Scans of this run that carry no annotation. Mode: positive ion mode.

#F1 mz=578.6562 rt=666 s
270.312 -- 5
295.301 -- 5
296.334 -- 7
300.325 -- 37
301.332 -- 5
323.325 -- 6
324.367 -- 7
326.371 -- 7
576.645 -- 13
578.659 -- 100

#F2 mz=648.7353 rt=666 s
109.104 -- 8
163.149 -- 6
282.314 -- 8
328.354 -- 12
340.401 -- 13
356.389 -- 5
370.362 -- 6
390.368 -- 5
646.721 -- 20
648.733 -- 100

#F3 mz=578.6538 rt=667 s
268.293 -- 4
296.332 -- 7
300.324 -- 31
301.336 -- 4
324.359 -- 7
326.378 -- 6
340.398 -- 5
562.634 -- 4
576.642 -- 8
578.658 -- 100

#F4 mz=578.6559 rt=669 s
270.310 -- 7
284.335 -- 6
295.299 -- 6
300.326 -- 48
301.332 -- 8
324.357 -- 12
328.354 -- 7
352.397 -- 7
576.641 -- 20
578.659 -- 100

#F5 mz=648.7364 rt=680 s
298.309 -- 3
298.348 -- 3
324.331 -- 4
328.361 -- 10
340.396 -- 6
341.397 -- 5
363.338 -- 3
589.344 -- 3
646.730 -- 12
648.735 -- 100

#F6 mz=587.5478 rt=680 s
119.087 -- 12
219.171 -- 7
284.329 -- 6
449.246 -- 7
455.123 -- 10
585.612 -- 9
587.546 -- 100

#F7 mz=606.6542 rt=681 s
267.267 -- 3
282.314 -- 2
284.326 -- 4
296.333 -- 3
323.328 -- 4
328.355 -- 2
340.397 -- 3
352.391 -- 6
370.372 -- 3
606.655 -- 100

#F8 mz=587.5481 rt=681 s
97.094 -- 5
125.116 -- 5
246.020 -- 4
282.312 -- 4
327.153 -- 5
338.377 -- 8
513.346 -- 5
531.407 -- 4
585.461 -- 4
587.547 -- 100

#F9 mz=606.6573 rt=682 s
267.260 -- 4
282.317 -- 3
296.333 -- 5
323.331 -- 10
352.392 -- 3
356.397 -- 3
370.376 -- 4
591.666 -- 4
604.680 -- 4
606.655 -- 100

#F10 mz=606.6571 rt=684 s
267.267 -- 4
282.277 -- 5
284.332 -- 4
296.332 -- 4
323.329 -- 4
328.358 -- 4
352.393 -- 7
370.367 -- 3
604.638 -- 4
606.658 -- 100

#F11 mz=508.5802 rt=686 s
256.299 -- 5
257.306 -- 1
272.296 -- 1
284.330 -- 2
338.376 -- 2
339.380 -- 1
340.392 -- 1
356.388 -- 25
357.390 -- 4
508.580 -- 100

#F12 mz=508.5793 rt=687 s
256.298 -- 3
272.294 -- 1
284.327 -- 3
338.378 -- 3
356.388 -- 30
357.389 -- 5
508.579 -- 100

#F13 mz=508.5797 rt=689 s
256.300 -- 2
272.292 -- 1
284.331 -- 2
285.335 -- 1
338.377 -- 3
340.390 -- 1
356.387 -- 31
357.388 -- 5
508.580 -- 100

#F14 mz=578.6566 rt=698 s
268.299 -- 6
270.320 -- 10
282.314 -- 8
284.330 -- 5
300.326 -- 42
301.327 -- 4
324.359 -- 5
326.380 -- 8
576.640 -- 14
578.656 -- 100

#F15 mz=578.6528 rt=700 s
270.317 -- 6
282.321 -- 7
284.326 -- 6
295.298 -- 6
300.323 -- 42
301.323 -- 7
352.390 -- 9
562.617 -- 5
576.644 -- 13
578.658 -- 100

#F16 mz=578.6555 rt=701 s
270.315 -- 5
282.315 -- 5
284.326 -- 5
285.328 -- 5
300.326 -- 36
323.325 -- 9
324.359 -- 9
326.382 -- 7
576.648 -- 15
578.655 -- 100

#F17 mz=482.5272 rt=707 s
310.346 -- 9
328.356 -- 100
329.360 -- 20
330.359 -- 2
338.375 -- 3
356.387 -- 11
357.388 -- 5

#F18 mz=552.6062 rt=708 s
267.266 -- 17
296.329 -- 46
297.336 -- 14
298.314 -- 10
338.376 -- 13
339.376 -- 9
356.388 -- 90
357.392 -- 28
550.621 -- 100
552.604 -- 73

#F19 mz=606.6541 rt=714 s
267.266 -- 13
270.312 -- 4
282.310 -- 6
296.329 -- 5
323.331 -- 14
328.361 -- 3
338.373 -- 4
352.397 -- 3
604.686 -- 6
606.657 -- 100

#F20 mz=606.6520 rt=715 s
267.267 -- 9
282.321 -- 6
284.333 -- 4
296.332 -- 5
323.329 -- 9
328.357 -- 4
352.390 -- 3
590.665 -- 3
604.670 -- 4
606.656 -- 100

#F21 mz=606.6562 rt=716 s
267.269 -- 12
268.274 -- 5
282.309 -- 5
296.330 -- 9
323.328 -- 7
326.385 -- 5
352.407 -- 4
590.653 -- 4
604.687 -- 5
606.654 -- 100

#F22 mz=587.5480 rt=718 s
158.962 -- 9
209.080 -- 9
283.012 -- 9
284.330 -- 11
340.421 -- 9
352.413 -- 12
585.609 -- 9
587.554 -- 100

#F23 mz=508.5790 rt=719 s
256.298 -- 2
284.330 -- 2
338.377 -- 2
356.387 -- 36
357.393 -- 5
508.579 -- 100

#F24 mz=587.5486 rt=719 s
95.091 -- 6
200.960 -- 7
207.119 -- 6
235.045 -- 6
273.157 -- 8
301.016 -- 7
353.072 -- 8
445.216 -- 6
585.614 -- 9
587.547 -- 100

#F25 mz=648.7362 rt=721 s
241.106 -- 4
282.310 -- 7
328.320 -- 6
328.353 -- 9
340.392 -- 7
346.782 -- 4
356.380 -- 4
564.643 -- 6
646.722 -- 14
648.734 -- 100

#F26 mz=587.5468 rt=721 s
115.965 -- 13
261.080 -- 11
282.314 -- 12
284.107 -- 11
284.339 -- 19
313.161 -- 11
330.276 -- 11
340.390 -- 28
585.612 -- 16
587.553 -- 100

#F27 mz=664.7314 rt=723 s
300.326 -- 68
301.325 -- 13
323.335 -- 19
338.380 -- 6
339.401 -- 8
356.395 -- 8
367.347 -- 7
495.273 -- 8
662.720 -- 100
664.728 -- 61

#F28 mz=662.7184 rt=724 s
158.964 -- 6
184.889 -- 9
209.088 -- 7
251.069 -- 6
275.226 -- 6
300.328 -- 53
301.321 -- 10
323.328 -- 17
352.383 -- 6
662.716 -- 100

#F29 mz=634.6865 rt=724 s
112.119 -- 8
128.146 -- 9
267.274 -- 8
314.303 -- 14
326.376 -- 12
352.393 -- 9
356.393 -- 24
631.286 -- 7
632.703 -- 10
634.686 -- 100

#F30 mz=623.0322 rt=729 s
289.941 -- 13
393.967 -- 25
413.977 -- 18
455.986 -- 21
475.990 -- 19
477.989 -- 46
540.005 -- 94
558.016 -- 32
620.703 -- 82
623.030 -- 100

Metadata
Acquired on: maXis
Run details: run type: standard; method: C18 reverse phase, ESI positive, maXis Q-TOF
Data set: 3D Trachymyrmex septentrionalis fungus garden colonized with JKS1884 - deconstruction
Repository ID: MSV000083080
